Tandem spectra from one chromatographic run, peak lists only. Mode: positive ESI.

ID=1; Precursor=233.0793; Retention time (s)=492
(232.1402;4)
(233.0174;5)
(233.0766;100)
(233.1187;6)
(233.1557;12)
//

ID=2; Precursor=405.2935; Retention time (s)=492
(85.0658;20)
(106.0686;16)
(137.0629;12)
(149.0291;18)
(157.0603;14)
(189.1706;17)
(193.0993;11)
(203.1826;9)
(205.0939;6)
(207.8717;6)
(233.2181;13)
(274.2166;12)
(297.2349;15)
(338.3014;10)
(403.2702;20)
(403.3562;14)
(405.2990;100)
//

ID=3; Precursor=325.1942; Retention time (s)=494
(97.0617;51)
(97.0951;42)
(127.0781;11)
(171.1433;35)
(191.1749;75)
(215.1440;27)
(223.8546;18)
(265.2517;55)
(267.2582;44)
(276.2584;40)
(285.2771;100)
(291.1972;35)
(303.2879;66)
(307.2239;25)
(323.3191;63)
(323.3377;53)
//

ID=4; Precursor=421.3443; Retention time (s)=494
(98.1083;47)
(147.1165;68)
(165.1150;57)
(165.1365;55)
(175.1022;47)
(177.1620;100)
(195.0780;81)
(202.1720;58)
(218.1947;48)
(221.1551;48)
(229.1945;61)
(237.0544;52)
(241.1952;52)
(311.2431;64)
(325.2790;74)
(338.1628;51)
(343.2979;64)
(355.8693;48)
(367.1911;85)
(402.3581;65)
(403.2776;55)
(419.3055;54)
//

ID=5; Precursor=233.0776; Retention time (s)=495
(173.1133;100)
(189.1283;87)
//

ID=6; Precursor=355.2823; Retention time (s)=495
(95.0915;13)
(127.0636;16)
(130.0100;17)
(131.0899;13)
(139.1443;5)
(153.0659;19)
(185.1373;14)
(224.0573;15)
(257.1440;17)
(263.0700;16)
(296.1647;18)
(313.1810;5)
(313.2857;12)
(315.2841;14)
(331.2973;28)
(331.9964;8)
(333.2958;10)
(338.3428;7)
(355.2820;100)
//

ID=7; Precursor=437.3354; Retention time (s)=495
(91.0571;34)
(95.0843;38)
(109.1063;30)
(137.1234;28)
(147.1102;42)
(151.1416;26)
(177.0978;24)
(179.1687;25)
(185.1256;29)
(191.1578;25)
(201.0925;27)
(203.1769;42)
(217.1962;67)
(229.1974;27)
(233.1515;29)
(275.2257;29)
(301.2213;26)
(321.2839;30)
(393.3529;24)
(419.3090;25)
(435.4322;24)
(437.3302;100)
//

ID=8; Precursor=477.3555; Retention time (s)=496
(155.1095;6)
(163.1216;8)
(185.1606;11)
(189.0930;14)
(193.0863;6)
(195.1035;10)
(199.8049;9)
(223.1333;8)
(265.1757;6)
(303.2775;9)
(304.2204;7)
(317.2772;8)
(394.3279;8)
(421.0515;5)
(457.3301;5)
(457.5109;5)
(460.3495;6)
(474.3304;16)
(475.2926;7)
(475.3224;17)
(475.3712;15)
(477.3596;100)
//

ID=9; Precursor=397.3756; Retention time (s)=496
(123.1136;52)
(133.0990;44)
(147.1008;36)
(161.1354;100)
(163.0998;35)
(163.1484;50)
(176.1532;38)
(183.1108;44)
(189.1639;46)
(197.1162;49)
(215.1754;44)
(229.1921;38)
(237.1452;44)
(241.2004;45)
(243.2131;50)
(259.2415;41)
(285.2739;39)
(299.2272;46)
(363.1628;51)
(379.3336;40)
(381.3399;38)
(395.3439;96)
//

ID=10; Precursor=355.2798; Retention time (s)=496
(95.0620;7)
(135.1134;7)
(151.1327;5)
(163.0709;3)
(244.2119;8)
(299.2405;10)
(303.1624;8)
(317.3261;8)
(331.2922;16)
(332.3080;4)
(337.3427;10)
(353.2646;8)
(355.2778;100)
//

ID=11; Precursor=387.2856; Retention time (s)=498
(213.1604;14)
(217.1469;19)
(235.1619;22)
(239.1763;9)
(331.2091;12)
(351.1364;5)
(367.2588;11)
(367.3472;15)
(368.3369;7)
(371.1855;18)
(371.2946;12)
(385.2231;9)
(385.2854;29)
(385.3312;12)
(387.2821;100)
//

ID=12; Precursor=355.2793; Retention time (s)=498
(85.1005;15)
(141.1159;11)
(183.1052;12)
(214.1926;8)
(254.2152;10)
(269.2464;11)
(299.1927;7)
(331.1840;9)
(332.3066;9)
(337.3272;7)
(353.3082;11)
(355.2820;100)
//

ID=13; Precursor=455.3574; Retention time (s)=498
(113.0581;30)
(125.0671;26)
(165.1280;24)
(169.0862;31)
(179.0930;30)
(187.1132;26)
(191.1782;26)
(199.1278;27)
(217.1396;31)
(243.1446;31)
(244.1994;28)
(248.1370;26)
(267.1969;21)
(298.2207;27)
(299.1646;24)
(410.3470;22)
(411.3741;51)
(437.4036;34)
(452.3487;31)
(453.3329;84)
(453.3951;26)
(455.3583;100)
//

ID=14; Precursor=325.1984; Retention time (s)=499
(207.1445;8)
(247.2413;7)
(267.1516;14)
(309.1569;16)
(325.2002;100)
//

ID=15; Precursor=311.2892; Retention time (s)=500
(107.0751;47)
(123.1192;55)
(125.1003;59)
(135.1178;100)
(149.1196;35)
(171.1433;96)
(181.0895;44)
(181.1629;95)
(182.1467;40)
(185.1531;44)
(191.1549;65)
(195.1775;32)
(209.1952;47)
(213.1798;42)
(219.1857;37)
(227.1962;47)
(275.2098;53)
(275.2440;46)
(275.2656;37)
(275.2904;36)
(294.1581;48)
(309.1487;37)
//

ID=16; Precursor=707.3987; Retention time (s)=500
(117.0930;7)
(137.0986;6)
(175.1156;5)
(175.1362;9)
(233.1698;6)
(259.1380;5)
(261.0563;5)
(271.0648;5)
(350.2642;6)
(365.0679;5)
(365.0993;5)
(365.1338;11)
(405.2549;5)
(413.3799;7)
(477.1912;6)
(483.3300;7)
(539.1927;5)
(651.3079;8)
(651.3432;8)
(704.4594;7)
(705.4670;7)
(707.3965;100)
//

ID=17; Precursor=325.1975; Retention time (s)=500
(85.0882;9)
(110.1133;18)
(163.1517;12)
(185.1268;14)
(193.1525;8)
(256.2603;9)
(323.1887;9)
(325.1942;100)
//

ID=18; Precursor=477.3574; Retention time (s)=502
(105.0675;2)
(117.0945;1)
(143.1042;2)
(197.1127;2)
(205.1245;1)
(227.1426;1)
(253.1846;1)
(261.1675;1)
(293.0320;2)
(293.1365;2)
(320.1705;1)
(419.2995;1)
(431.3124;2)
(437.2020;1)
(437.3318;4)
(438.3293;2)
(441.2898;2)
(452.8234;1)
(462.1096;1)
(475.3121;2)
(475.3623;4)
(477.3556;100)
//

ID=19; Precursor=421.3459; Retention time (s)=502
(96.0874;81)
(107.0761;51)
(120.0934;57)
(121.0978;56)
(147.1075;56)
(171.0975;55)
(191.1921;100)
(217.1457;55)
(218.1244;57)
(239.1309;87)
(245.1880;56)
(271.2369;57)
(273.2707;70)
(293.0995;55)
(327.2480;57)
(335.2792;53)
(365.1348;87)
(401.3423;52)
(405.3542;51)
(419.2388;53)
(419.2842;80)
(419.3136;84)
//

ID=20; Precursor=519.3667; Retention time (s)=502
(133.1004;18)
(157.0883;14)
(166.0769;13)
(179.1746;11)
(185.1549;10)
(195.1060;19)
(207.0499;18)
(209.1098;12)
(217.1210;18)
(223.1469;16)
(225.1072;10)
(347.2540;10)
(347.2853;25)
(369.1782;13)
(375.3327;10)
(421.3064;9)
(479.3597;11)
(503.3476;11)
(516.4362;15)
(517.3372;12)
(517.3840;48)
(519.3605;100)
//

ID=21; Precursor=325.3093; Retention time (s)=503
(85.0948;83)
(97.1064;93)
(99.1152;62)
(115.0788;52)
(167.1476;58)
(181.1596;58)
(185.1555;65)
(199.1351;79)
(199.1632;57)
(205.1961;100)
(209.0864;59)
(213.1851;62)
(228.0862;56)
(238.8599;65)
(241.1853;88)
(269.2251;53)
(279.8863;64)
(285.2519;74)
(308.2973;62)
(313.2043;59)
(323.3016;79)
(325.3103;57)
//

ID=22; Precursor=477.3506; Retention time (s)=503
(95.0853;7)
(105.0658;7)
(109.0619;7)
(114.1006;4)
(161.0938;5)
(168.0797;9)
(173.0818;8)
(205.0943;5)
(218.0855;8)
(240.2493;6)
(241.1496;6)
(250.1899;5)
(261.2225;5)
(269.1843;4)
(337.2007;8)
(377.3219;6)
(408.3462;5)
(426.2697;5)
(426.3469;7)
(427.3431;6)
(433.3445;8)
(477.3523;100)
//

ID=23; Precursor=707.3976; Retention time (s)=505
(101.0980;5)
(117.0925;7)
(195.1257;9)
(262.1708;5)
(297.0155;8)
(337.1006;19)
(338.0931;7)
(365.1364;29)
(393.2951;5)
(427.1609;6)
(523.1914;6)
(533.2853;5)
(579.2579;7)
(595.2648;6)
(609.3658;6)
(633.3268;6)
(651.3521;9)
(653.3511;6)
(704.5060;7)
(705.4379;12)
(705.5068;7)
(707.3967;100)
//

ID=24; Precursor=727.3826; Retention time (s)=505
(115.0803;4)
(179.0980;4)
(181.1371;4)
(191.0942;4)
(233.1159;5)
(261.1133;5)
(337.0997;100)
(338.1088;21)
(434.3200;5)
(485.3344;4)
(562.2942;5)
(569.5057;4)
(573.3927;6)
(636.4944;4)
(689.4679;4)
(712.7230;6)
(724.3831;10)
(724.4291;9)
(724.5410;4)
(725.4161;5)
(725.4950;5)
(725.5336;13)
//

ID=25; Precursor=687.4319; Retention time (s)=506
(179.0363;22)
(221.0107;27)
(223.0248;31)
(249.0058;39)
(251.0154;55)
(269.0227;17)
(269.0311;18)
(297.0242;100)
(298.0390;18)
(315.0296;74)
(371.0930;25)
(425.1373;18)
(427.1550;70)
(481.1772;20)
(483.2202;39)
(484.2258;27)
(537.2726;18)
(557.3076;28)
(611.3403;22)
(613.3481;71)
(614.3611;35)
(685.5231;33)
//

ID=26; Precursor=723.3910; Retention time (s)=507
(337.0911;3)
(397.2227;3)
(443.0768;3)
(465.2112;4)
(499.1136;5)
(499.1549;5)
(509.1963;3)
(538.1479;3)
(538.1907;3)
(555.2067;10)
(593.2660;3)
(611.2685;9)
(612.2759;5)
(667.3300;11)
(668.3295;6)
(720.4847;3)
(720.5152;2)
(721.3511;4)
(721.4038;8)
(721.4733;3)
(721.5213;6)
(723.3890;100)
//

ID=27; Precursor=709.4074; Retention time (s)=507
(96.0578;5)
(193.1628;4)
(203.1826;4)
(337.1040;12)
(365.0345;7)
(365.1420;24)
(373.1564;5)
(404.3264;5)
(413.2952;7)
(447.0992;5)
(475.1863;6)
(595.2742;4)
(651.3390;8)
(652.3311;4)
(653.3522;8)
(706.4312;5)
(706.5019;4)
(707.0970;4)
(707.2839;16)
(707.3975;93)
(707.5003;9)
(709.4118;100)
//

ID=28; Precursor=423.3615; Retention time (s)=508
(109.0992;63)
(163.1459;56)
(175.1559;61)
(203.1763;38)
(205.1392;41)
(219.1743;39)
(241.1950;63)
(243.2078;39)
(250.1407;37)
(257.1624;37)
(265.2553;58)
(305.2220;38)
(316.2987;44)
(327.2503;100)
(327.2799;39)
(328.2449;40)
(328.2702;46)
(367.1765;51)
(403.3575;39)
(405.3314;55)
(421.3152;44)
(421.3466;66)
//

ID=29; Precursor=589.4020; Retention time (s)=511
(99.0451;60)
(132.1006;49)
(228.1227;49)
(235.1168;66)
(243.1884;69)
(245.0768;65)
(259.1605;52)
(277.1463;62)
(279.2236;77)
(297.2624;64)
(331.1891;50)
(331.2295;51)
(332.1574;58)
(415.3343;57)
(421.3414;59)
(545.3660;59)
(553.3949;48)
(570.4691;67)
(586.4623;89)
(587.3044;76)
(587.3358;49)
(587.4099;100)
//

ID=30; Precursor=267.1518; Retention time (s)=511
(167.1086;12)
(169.9920;7)
(233.2004;10)
(249.1480;9)
(251.1596;5)
(267.1544;100)
//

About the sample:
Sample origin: Homo sapiens
Instrument: maXis
Sample: method: reverse phase C18, positive ESI, maXis II; clinical group: deceased; treatment: decomposition of donor body outdoors; extract: 80% methanol; material: skin swab
Dataset: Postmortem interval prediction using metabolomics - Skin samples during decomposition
